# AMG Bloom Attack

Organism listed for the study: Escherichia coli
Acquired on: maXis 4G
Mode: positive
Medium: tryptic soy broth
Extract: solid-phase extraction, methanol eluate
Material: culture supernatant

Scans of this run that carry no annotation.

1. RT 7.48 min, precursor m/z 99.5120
#Peak m/z, I
88.0041, 20
88.9933, 10
92.9511, 7
94.9408, 7
97.0085, 100
98.0078, 28

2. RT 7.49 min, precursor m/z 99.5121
#Peak m/z, I
74.9372, 5
78.9985, 13
88.0024, 54
97.0094, 100

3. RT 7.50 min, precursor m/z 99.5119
#Peak m/z, I
88.0043, 35
92.9495, 5
96.9737, 6
97.0091, 100
98.0083, 8

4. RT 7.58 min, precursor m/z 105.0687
#Peak m/z, I
79.0528, 9
94.9431, 4
97.0113, 14
103.0487, 8
105.0697, 100

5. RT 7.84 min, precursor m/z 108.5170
#Peak m/z, I
78.9963, 48
83.0615, 77
97.0104, 71
106.0133, 100

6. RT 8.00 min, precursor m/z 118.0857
#Peak m/z, I
87.9358, 8
94.9435, 19
103.9471, 12
118.0842, 100

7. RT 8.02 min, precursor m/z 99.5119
#Peak m/z, I
88.0041, 32
97.0105, 100
98.0072, 17

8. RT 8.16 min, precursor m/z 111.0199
#Peak m/z, I
87.0093, 6
88.0025, 2
88.9986, 3
97.0083, 53
97.1365, 3
98.0047, 14
100.0033, 3
101.9448, 3
106.0147, 100
106.1395, 3
107.0118, 23
111.0204, 3

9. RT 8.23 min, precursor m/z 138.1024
#Peak m/z, I
93.0409, 11
97.0758, 9
116.9715, 9
138.0985, 100

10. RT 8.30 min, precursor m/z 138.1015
#Peak m/z, I
97.0705, 7
109.0758, 7
116.9712, 17
119.9599, 5
120.0398, 13
121.0761, 5
138.1040, 100

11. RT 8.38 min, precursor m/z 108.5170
#Peak m/z, I
92.0481, 36
98.0114, 100

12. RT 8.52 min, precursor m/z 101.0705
#Peak m/z, I
98.0094, 10
99.0010, 4
101.0690, 100

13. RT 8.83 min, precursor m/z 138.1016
#Peak m/z, I
96.0805, 5
97.0748, 43
98.0877, 8
121.0334, 10
121.0669, 14
122.0849, 14
138.0999, 100

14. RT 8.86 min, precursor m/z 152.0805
#Peak m/z, I
82.9440, 47
109.0734, 43
110.0697, 100
111.0913, 49
112.0749, 96
137.9667, 34

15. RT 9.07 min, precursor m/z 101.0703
#Peak m/z, I
83.0488, 13
101.0710, 100

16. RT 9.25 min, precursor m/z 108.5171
#Peak m/z, I
93.0432, 84
97.0099, 100

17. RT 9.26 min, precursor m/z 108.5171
#Peak m/z, I
108.0841, 100

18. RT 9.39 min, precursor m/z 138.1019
#Peak m/z, I
104.0547, 3
105.0446, 5
110.0678, 7
120.0559, 4
121.0682, 4
122.0719, 3
122.0889, 4
138.1006, 100

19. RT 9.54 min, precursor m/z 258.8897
#Peak m/z, I
90.9760, 100
96.0615, 6
104.9804, 9
107.9672, 5
148.0332, 8
162.0903, 9
173.0929, 7
189.0683, 8
197.0950, 6
198.1007, 5
200.1134, 6
205.0729, 10
212.2074, 6
216.1073, 8
217.1292, 7
246.1270, 6
257.1631, 24
257.2751, 10

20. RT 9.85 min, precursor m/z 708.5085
#Peak m/z, I
251.0462, 16
327.0783, 29
328.0788, 7
383.1391, 26
439.2031, 47
440.2067, 12
495.2644, 72
496.2673, 18
551.3306, 13
552.3310, 8
607.3920, 27
608.3951, 9
663.4504, 100
664.4526, 44
706.1443, 14
706.4821, 16
706.8176, 12
708.5100, 8

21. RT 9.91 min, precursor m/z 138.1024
#Peak m/z, I
82.0633, 9
93.0686, 8
96.0813, 10
97.0739, 10
110.0579, 7
120.0751, 7
121.0754, 24
124.0940, 8
138.0995, 100

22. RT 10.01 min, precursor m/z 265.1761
#Peak m/z, I
83.0597, 19
107.0598, 10
124.0853, 39
125.0785, 6
148.0864, 62
149.0903, 18
164.9978, 5
165.0672, 5
165.1130, 100
166.0962, 19
167.1172, 4
187.1107, 4
191.1680, 5
206.1404, 82
207.1248, 97
208.0715, 4
208.1276, 8
265.1788, 13

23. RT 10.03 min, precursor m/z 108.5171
#Peak m/z, I
86.0065, 23
87.0034, 100
87.0312, 6
87.0631, 9
87.1132, 6
87.9987, 14
88.0309, 8
89.0070, 11
95.0085, 11
96.0100, 52
97.0081, 66
97.9514, 11
98.0137, 23
100.0253, 19
104.9877, 16
105.0146, 23
106.0129, 79

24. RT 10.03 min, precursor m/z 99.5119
#Peak m/z, I
74.9383, 5
87.0042, 3
88.0041, 42
89.0014, 11
96.0076, 2
97.0090, 100
98.0060, 13

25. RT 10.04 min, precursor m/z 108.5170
#Peak m/z, I
77.9979, 9
78.9324, 4
82.9962, 4
86.0052, 7
87.0036, 86
88.0045, 14
89.9440, 3
90.9477, 5
90.9601, 4
95.0100, 9
96.0088, 100
97.0088, 17
98.0106, 12
99.0103, 7
100.0696, 4
105.0052, 6
106.0133, 44
107.0140, 8

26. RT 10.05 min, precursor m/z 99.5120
#Peak m/z, I
74.9381, 3
78.9985, 2
87.0038, 22
88.0034, 40
89.0013, 6
89.0978, 2
90.9464, 2
96.0078, 7
97.0087, 100
98.0061, 15

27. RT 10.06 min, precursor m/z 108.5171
#Peak m/z, I
77.9978, 9
82.9936, 2
85.0061, 6
86.0051, 11
87.0035, 100
88.0048, 2
90.9477, 3
95.0111, 13
96.0086, 81
97.0075, 4
97.0297, 2
98.0120, 6
99.9479, 3
105.0134, 17
106.0135, 4
106.0357, 5

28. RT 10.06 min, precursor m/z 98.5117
#Peak m/z, I
77.9957, 4
86.0056, 4
87.0034, 100
88.0041, 25
88.0220, 6
89.0043, 4
90.9449, 3
95.9851, 5
96.0083, 77
96.9857, 5
97.0098, 47

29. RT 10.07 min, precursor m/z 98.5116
#Peak m/z, I
77.9979, 10
86.0054, 4
87.0037, 100
88.0044, 9
96.0083, 85
97.0087, 29

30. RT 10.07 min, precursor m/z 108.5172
#Peak m/z, I
77.9978, 4
86.0050, 9
87.0041, 85
95.0115, 9
96.0083, 100
97.0087, 7
99.0114, 3
99.9454, 4
105.0137, 6
106.0197, 5

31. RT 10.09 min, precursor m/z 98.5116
#Peak m/z, I
77.9989, 7
87.0038, 100
88.0048, 3
90.9464, 5
95.0112, 3
96.0085, 91
97.0083, 16

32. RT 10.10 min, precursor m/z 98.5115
#Peak m/z, I
77.9988, 10
86.0045, 2
87.0040, 85
90.9483, 3
95.0104, 5
96.0091, 100
97.0100, 5

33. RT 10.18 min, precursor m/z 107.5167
#Peak m/z, I
85.0064, 20
85.9768, 15
86.0043, 73
87.0042, 80
88.0184, 18
88.9337, 17
89.9361, 12
89.9726, 8
95.0126, 100
96.0077, 64
97.0294, 31
98.0194, 20
99.9229, 11
99.9449, 14
100.9476, 14
105.0131, 9

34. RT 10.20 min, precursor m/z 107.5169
#Peak m/z, I
85.0087, 5
86.0057, 100
87.0046, 29
88.9313, 7
88.9499, 10
89.9322, 7
90.9332, 5
93.0248, 7
95.0114, 40
96.0081, 33
97.0093, 9
97.0299, 7
97.9533, 6
100.0714, 5
104.0176, 13
105.0693, 9

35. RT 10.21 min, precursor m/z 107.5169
#Peak m/z, I
77.0007, 26
86.0071, 99
87.0026, 48
88.9312, 7
89.0108, 11
94.9944, 28
95.0119, 100
95.8709, 7
96.0098, 57
96.0964, 11
97.0116, 15
97.9518, 11
99.0148, 11
104.0178, 10

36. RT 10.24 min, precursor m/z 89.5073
#Peak m/z, I
77.9992, 5
86.0055, 5
87.0041, 100

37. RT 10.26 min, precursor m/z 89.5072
#Peak m/z, I
77.9983, 6
87.0037, 100

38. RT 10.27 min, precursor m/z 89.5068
#Peak m/z, I
77.9984, 3
86.0061, 4
87.0040, 100

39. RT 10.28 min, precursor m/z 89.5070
#Peak m/z, I
77.9988, 4
86.0066, 3
87.0038, 100

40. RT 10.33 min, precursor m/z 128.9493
#Peak m/z, I
85.9472, 16
88.9318, 16
89.9659, 37
90.9467, 41
94.0095, 29
108.9569, 14
111.0921, 11
112.9985, 22
113.9643, 12
116.0609, 26
116.9364, 29
117.0101, 26
117.9324, 29
118.9639, 19
119.9699, 18
124.9557, 59
128.9519, 100

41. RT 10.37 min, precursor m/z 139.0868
#Peak m/z, I
88.9480, 12
90.9462, 13
99.9466, 16
101.9483, 8
106.0135, 11
108.0676, 8
109.0714, 16
111.0869, 15
111.9650, 18
113.9683, 15
116.9624, 9
121.0721, 27
122.0783, 8
126.9691, 9
131.9736, 18
134.9755, 13
137.0368, 12
139.0846, 100

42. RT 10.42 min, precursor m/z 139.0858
#Peak m/z, I
81.9363, 8
84.9383, 12
88.9506, 7
90.9476, 13
95.9662, 8
97.9839, 8
100.9447, 11
109.0757, 39
113.9647, 9
114.9419, 11
117.9486, 7
121.0761, 38
125.9656, 26
126.9698, 22
131.9319, 10
131.9736, 9
132.9756, 9
139.0837, 100

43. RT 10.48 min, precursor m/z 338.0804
#Peak m/z, I
84.9607, 9
160.0069, 9
167.1221, 10
177.9768, 12
190.9587, 9
263.9244, 16
271.0799, 20
271.8552, 9
276.8006, 10
285.0520, 15
289.8763, 13
297.0527, 28
313.0955, 16
315.0635, 100
316.0663, 20
317.1094, 9
330.8055, 10
331.8678, 12

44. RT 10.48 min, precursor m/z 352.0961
#Peak m/z, I
84.9608, 12
102.9440, 16
140.0614, 14
159.9737, 17
169.0126, 12
169.1061, 12
172.0127, 22
179.0409, 13
181.0798, 13
187.0177, 17
212.9518, 14
241.0158, 14
243.0351, 13
253.8872, 13
283.0749, 13
285.0733, 18
325.8610, 13
329.0826, 100

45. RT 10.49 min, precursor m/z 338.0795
#Peak m/z, I
160.0025, 13
161.0119, 14
195.1087, 14
198.9835, 15
216.8713, 17
248.1589, 13
260.8517, 15
267.0399, 20
269.0610, 20
271.0754, 61
279.8894, 12
290.8560, 13
299.8603, 13
315.0664, 100
316.0528, 12
317.3492, 12
331.1223, 18
333.0377, 20

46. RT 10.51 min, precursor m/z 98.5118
#Peak m/z, I
86.0074, 4
86.9014, 2
86.9688, 2
87.0040, 79
90.8788, 2
96.0093, 100

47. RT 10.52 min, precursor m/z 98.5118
#Peak m/z, I
77.9961, 3
87.0040, 99
90.9489, 3
95.0141, 5
96.0092, 100

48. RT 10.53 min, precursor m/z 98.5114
#Peak m/z, I
77.9973, 7
86.0061, 2
87.0033, 84
90.9442, 2
95.0107, 4
96.0079, 100
97.0077, 2

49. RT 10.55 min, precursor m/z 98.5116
#Peak m/z, I
77.9984, 9
78.9992, 3
80.0472, 2
80.9696, 2
86.0022, 6
87.0035, 87
88.0125, 2
90.9470, 17
95.0053, 3
96.0086, 100

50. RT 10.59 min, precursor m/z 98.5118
#Peak m/z, I
77.9979, 17
87.0036, 100
89.9366, 5
90.9492, 17
95.0119, 4
96.0085, 99
97.0103, 7

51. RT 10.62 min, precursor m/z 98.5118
#Peak m/z, I
87.0037, 66
90.9479, 2
96.0083, 100
97.0094, 5

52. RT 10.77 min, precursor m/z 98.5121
#Peak m/z, I
80.9739, 7
87.0046, 66
88.0044, 13
96.0087, 100
96.9624, 9

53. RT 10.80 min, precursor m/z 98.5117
#Peak m/z, I
85.9980, 6
87.0035, 73
90.9458, 8
95.0098, 13
96.0086, 100
96.9968, 7

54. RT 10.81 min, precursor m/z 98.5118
#Peak m/z, I
86.0062, 6
87.0045, 93
87.9971, 6
90.9450, 3
96.0095, 100

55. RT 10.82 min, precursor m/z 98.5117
#Peak m/z, I
86.0073, 15
86.9677, 5
87.0038, 100
95.0098, 8
96.0084, 90

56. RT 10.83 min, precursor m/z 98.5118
#Peak m/z, I
87.0044, 100
90.9382, 9
94.9912, 9
95.0091, 10
96.0089, 75

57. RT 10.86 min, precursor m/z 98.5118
#Peak m/z, I
77.9995, 5
87.0045, 37
95.9704, 2
96.0087, 100

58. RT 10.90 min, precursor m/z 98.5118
#Peak m/z, I
77.9990, 5
87.0046, 100
87.0805, 5
88.0220, 18
90.9487, 4
96.0094, 69

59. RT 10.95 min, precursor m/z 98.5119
#Peak m/z, I
78.0017, 20
86.0054, 9
86.0550, 13
87.0044, 100
90.9447, 9
95.9907, 18
96.0087, 83

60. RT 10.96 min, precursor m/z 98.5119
#Peak m/z, I
86.8768, 9
87.0045, 67
88.9518, 8
95.0081, 8
96.0096, 100
